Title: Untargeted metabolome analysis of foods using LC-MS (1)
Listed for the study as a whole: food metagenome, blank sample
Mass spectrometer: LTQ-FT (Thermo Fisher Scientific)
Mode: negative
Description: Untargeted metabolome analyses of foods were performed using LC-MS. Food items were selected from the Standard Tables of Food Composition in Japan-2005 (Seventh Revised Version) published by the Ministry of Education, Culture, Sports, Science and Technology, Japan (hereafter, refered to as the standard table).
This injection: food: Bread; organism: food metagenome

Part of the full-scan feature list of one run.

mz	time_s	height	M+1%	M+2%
1209.331	634	9.0e3	102	-
1230.787	634	7.4e3	-	-
1118.887	634	6.8e3	-	-
956.285	636	3.2e4	-	-
1288.809	636	1.9e4	-	-
899.288	636	1.8e4	72	-
632.924	636	1.8e4	-	-
1275.269	636	1.6e4	-	-
1309.260	636	1.4e4	-	-
1175.838	636	1.3e4	-	-
1207.279	636	1.0e4	-	-
1173.789	636	9.6e3	-	-
1128.303	636	9.3e3	201	-
1001.268	636	8.7e3	-	-
1105.298	638	2.2e4	90	-
933.282	638	1.3e4	-	-
981.318	638	1.2e4	-	-
782.830	638	1.1e4	-	-
1094.810	638	1.1e4	-	-
1116.290	638	1.0e4	-	-
1264.277	638	9.0e3	106	-
1058.769	638	8.8e3	-	-
563.248	638	7.6e3	-	-
658.888	640	2.9e4	-	-
613.869	640	2.4e4	-	-
1047.274	640	1.7e4	101	-
1217.244	640	1.7e4	-	-
1094.309	640	1.7e4	-	-
700.910	640	1.6e4	-	-
1079.224	640	1.5e4	-	-
1173.289	640	1.5e4	-	-
1081.270	640	1.2e4	79	-
1221.323	640	9.2e3	-	-
967.276	640	9.0e3	89	-
1332.267	640	8.5e3	-	-
422.797	640	8.1e3	-	-
516.731	640	6.9e3	-	-
922.292	643	4.1e4	73	-
1031.317	643	4.0e4	-	-
990.279	643	2.8e4	73	-
394.619	643	2.6e4	-	-
1092.261	643	1.7e4	70	-
1269.778	643	1.7e4	-	-
1013.281	643	1.6e4	99	-
1207.783	643	1.6e4	-	-
1262.731	643	1.4e4	-	-
1045.228	643	1.4e4	-	-
909.252	643	1.2e4	113	-
1126.254	643	1.1e4	102	-
944.891	643	8.0e3	-	-
1065.312	645	3.2e4	-	-
590.902	645	3.0e4	-	-
1099.306	645	2.4e4	-	-
1034.236	645	2.2e4	71	-
759.868	645	2.1e4	-	-
875.259	645	2.1e4	59	-
923.295	645	2.1e4	-	-
1167.294	645	2.0e4	-	-
394.611	645	2.0e4	-	-
1011.233	645	1.9e4	73	-
452.916	645	1.7e4	-	-
932.256	645	1.6e4	73	-
1058.268	645	1.4e4	-	-
979.789	645	1.2e4	-	-
1201.789	645	1.2e4	-	-
1160.248	645	1.2e4	-	-
1345.249	645	9.3e3	-	-
452.914	645	6.8e3	-	-
864.267	647	3.6e4	60	-
1216.760	647	3.0e4	-	-
841.264	647	2.9e4	53	-
945.294	647	2.8e4	91	-
818.261	647	2.5e4	59	-
1024.272	647	2.0e4	84	-
623.893	647	1.7e4	-	-
1133.298	647	1.7e4	-	-
1204.207	647	1.5e4	-	-
943.245	647	1.4e4	-	-
521.218	647	8.5e3	-	-
368.306	647	8.1e3	-	-
517.226	647	8.0e3	-	-
725.373	650	3.9e4	-	-
798.815	650	3.6e4	-	-
526.867	650	3.0e4	-	-
966.248	650	2.0e4	76	-
999.801	650	2.0e4	-	-
965.806	650	1.9e4	-	-
898.261	650	1.9e4	-	-
1031.818	650	1.8e4	-	-
400.909	650	1.8e4	-	-
1102.225	650	1.6e4	-	-
458.879	650	1.6e4	-	-
977.239	650	1.6e4	85	-
774.840	650	1.5e4	-	-
699.366	650	1.3e4	-	-
1327.145	650	1.2e4	-	-
1113.215	650	1.0e4	-	-
866.803	652	3.9e4	-	-
730.827	652	3.8e4	-	-
594.854	652	3.6e4	-	-
